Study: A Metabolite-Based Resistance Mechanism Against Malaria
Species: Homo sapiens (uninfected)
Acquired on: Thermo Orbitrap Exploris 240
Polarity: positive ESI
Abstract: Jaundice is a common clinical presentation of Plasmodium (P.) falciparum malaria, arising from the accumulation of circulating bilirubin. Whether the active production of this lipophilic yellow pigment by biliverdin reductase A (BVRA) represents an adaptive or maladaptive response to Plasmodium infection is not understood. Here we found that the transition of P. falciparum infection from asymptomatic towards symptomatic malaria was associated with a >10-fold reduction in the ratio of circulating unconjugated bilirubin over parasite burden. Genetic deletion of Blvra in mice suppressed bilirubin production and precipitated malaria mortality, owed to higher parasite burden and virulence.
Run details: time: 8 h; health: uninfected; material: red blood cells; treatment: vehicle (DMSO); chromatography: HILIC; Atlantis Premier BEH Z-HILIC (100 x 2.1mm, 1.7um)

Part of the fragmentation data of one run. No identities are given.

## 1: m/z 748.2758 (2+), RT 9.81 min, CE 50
m/z         Intensität
659.9051    36
283.0696    100
261.0889    81
172.4620    36

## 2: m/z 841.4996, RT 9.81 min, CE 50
m/z         Intensität
635.0401    100
282.0231    86
180.9387    93
143.9011    89

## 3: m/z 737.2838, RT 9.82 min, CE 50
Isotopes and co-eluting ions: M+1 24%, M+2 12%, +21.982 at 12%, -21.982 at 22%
m/z         Intensität
261.0878    100
157.1336    4

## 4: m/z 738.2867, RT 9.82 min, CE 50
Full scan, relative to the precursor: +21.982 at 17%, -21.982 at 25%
m/z         Intensität
262.0910    51
261.0878    100

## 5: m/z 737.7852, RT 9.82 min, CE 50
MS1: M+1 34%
m/z         Intensität
262.0915    6
261.0880    100
157.1333    4

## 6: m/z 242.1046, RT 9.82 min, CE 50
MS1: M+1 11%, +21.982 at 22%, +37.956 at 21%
m/z         Intensität
242.1046    100
210.8310    11
180.8785    11
94.0770     14
88.0757     16
71.0684     13
70.0651     15

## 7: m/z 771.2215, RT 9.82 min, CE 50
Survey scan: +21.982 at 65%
m/z         Intensität
541.6664    56
407.3289    52
296.0243    100
290.2013    55
240.2832    48

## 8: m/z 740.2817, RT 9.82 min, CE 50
m/z         Intensität
499.8968    45
261.0894    100
170.7095    40
158.8590    39
133.6162    38
131.5482    46
126.3722    45
112.5823    47

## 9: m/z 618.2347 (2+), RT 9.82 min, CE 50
m/z         Intensität
726.3031    61
562.6598    66
248.7570    62
242.9236    60
228.4232    100
209.0185    63

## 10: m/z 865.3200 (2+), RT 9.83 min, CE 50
m/z         Intensität
808.9615    92
680.0125    100
481.4033    91
203.9111    86

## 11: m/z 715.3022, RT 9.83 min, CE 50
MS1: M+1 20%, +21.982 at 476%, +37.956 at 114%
m/z         Intensität
239.1058    100
168.7568    52
149.7967    55
124.8893    46
104.4309    45

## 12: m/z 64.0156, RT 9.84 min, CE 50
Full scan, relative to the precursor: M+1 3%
m/z         Intensität
58.4492     85
43.9104     100
